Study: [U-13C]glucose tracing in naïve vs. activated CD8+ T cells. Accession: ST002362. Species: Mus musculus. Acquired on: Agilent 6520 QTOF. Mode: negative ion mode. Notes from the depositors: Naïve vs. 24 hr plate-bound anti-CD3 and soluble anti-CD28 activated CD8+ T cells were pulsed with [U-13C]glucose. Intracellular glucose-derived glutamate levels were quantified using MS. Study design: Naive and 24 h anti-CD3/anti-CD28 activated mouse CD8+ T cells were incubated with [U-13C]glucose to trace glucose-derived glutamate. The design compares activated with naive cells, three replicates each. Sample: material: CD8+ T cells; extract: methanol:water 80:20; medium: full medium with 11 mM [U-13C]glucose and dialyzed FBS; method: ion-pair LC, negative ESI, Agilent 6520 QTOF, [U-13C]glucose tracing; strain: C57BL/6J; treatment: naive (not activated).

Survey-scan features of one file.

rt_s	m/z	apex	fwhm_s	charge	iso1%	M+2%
411	409.016	1.3e3	5	-	-	-
412	331.013	2.2e3	4	-	-	-
412	114.017	3.6e3	3	-	-	-
412	548.950	1.8e3	5	-	-	-
412	193.026	1.7e3	11	-	-	-
412	393.930	2.6e3	7	1	13	-
412	267.072	1.9e3	4	-	-	-
412	71.014	1.4e3	3	-	-	-
412	526.970	1.1e3	3	-	-	-
413	349.966	2.3e3	5	-	-	-
413	450.976	1.3e3	4	-	-	-
413	491.906	2.9e3	6	-	-	-
413	253.994	1.6e3	5	-	-	-
413	272.959	1.2e3	2	-	-	-
413	192.019	1.1e3	5	-	-	-
414	273.970	2.8e3	8	-	-	-
414	275.087	1.1e3	3	-	-	-
414	221.997	1.3e3	2	-	-	-
414	189.988	1.9e3	4	-	-	-
416	283.052	1.7e3	4	-	-	-
416	232.943	1.4e3	4	-	-	-
416	134.867	1.5e3	5	-	-	-
416	132.944	1.1e3	6	-	-	-
416	221.052	1.1e3	5	-	-	-
417	154.927	2.5e3	4	-	-	-
417	226.980	2.3e3	6	-	-	-
417	198.917	2.6e3	6	-	-	-
418	300.087	2.1e3	2	-	-	-
418	322.982	1.7e3	3	-	-	-
418	172.003	1.2e3	2	-	-	-
418	179.055	1.3e3	2	-	-	-
419	205.018	1.9e3	2	-	-	-
419	553.030	1.7e3	2	-	-	-
419	371.071	1.5e3	2	-	-	-
419	504.941	1.3e3	2	-	-	-
419	183.034	1.1e3	2	-	-	-
419	181.038	3.2e3	2	-	-	-
419	601.122	1.3e3	2	-	-	-
419	272.091	1.1e3	2	-	-	-
419	109.041	1.7e3	2	-	-	-
419	101.072	1.1e3	1	-	-	-
420	573.194	2.1e3	1	-	-	-
420	1017.334	1.5e3	1	-	-	-
420	410.100	1.4e3	9	-	-	-
420	513.146	1.8e3	3	1	26	-
421	1159.097	1.2e3	6	-	-	-
421	239.223	1.6e3	3	-	-	-
422	1158.094	3.1e3	7	-	-	-
422	427.150	1.4e3	3	-	-	-
422	479.188	2.3e3	6	-	-	-
424	767.207	1.1e3	7	1	46	-
425	248.050	1.1e3	4	-	-	-
426	409.103	1.4e3	4	-	-	-
426	248.054	1.3e3	2	-	-	-
426	513.148	1.4e3	7	1	33	-
427	500.172	2.1e3	7	-	-	-
427	1017.334	1.8e3	4	1	39	31
427	114.016	2.0e3	2	-	-	-
427	199.033	1.4e3	5	-	-	-
428	229.024	2.9e3	4	-	-	-
428	210.965	1.3e3	3	-	-	-
428	617.130	3.5e3	2	1	24	20
428	295.050	2.9e3	3	-	-	-
428	251.004	1.5e3	4	-	-	-
428	877.212	1.2e3	2	-	-	-
429	297.046	1.4e3	2	-	-	-
429	477.010	1.2e3	2	-	-	-
429	373.063	1.7e3	2	-	-	-
429	455.027	1.3e3	2	-	-	-
429	216.928	1.2e3	2	-	-	-
429	387.114	1.8e3	2	-	-	-
429	341.109	1.5e3	3	-	-	-
429	439.083	1.2e3	2	-	-	-
430	614.154	1.7e3	2	1	24	-
430	388.148	3.5e3	3	-	-	-
430	871.265	1.6e3	3	-	-	-
431	859.284	1.7e3	2	1	31	23
431	709.153	1.6e3	3	-	-	-
431	884.293	1.2e3	2	-	-	-
431	559.203	2.8e3	2	1	22	-
431	367.061	1.9e3	5	-	-	-
431	806.277	1.6e3	2	-	-	-
431	611.175	1.4e3	3	-	-	-
431	402.163	1.3e3	2	-	-	-
432	422.059	3.5e3	4	1	15	-
432	679.161	1.8e3	2	-	-	-
432	731.131	1.7e3	3	-	-	-
432	360.058	1.5e3	4	-	-	-
432	356.074	1.7e3	4	-	-	-
432	452.049	1.6e3	5	-	-	-
432	474.029	2.4e3	5	-	-	-
432	248.962	1.2e3	5	-	-	-
433	357.054	2.9e3	1	-	-	-
433	210.962	1.5e3	19	-	-	-
434	357.050	2.9e3	3	-	-	-
434	226.980	2.0e3	9	-	-	-
435	323.033	2.2e3	3	-	-	-
435	247.055	1.3e3	3	-	-	-
435	399.027	1.2e3	3	-	-	-
435	314.904	1.6e3	5	-	-	-
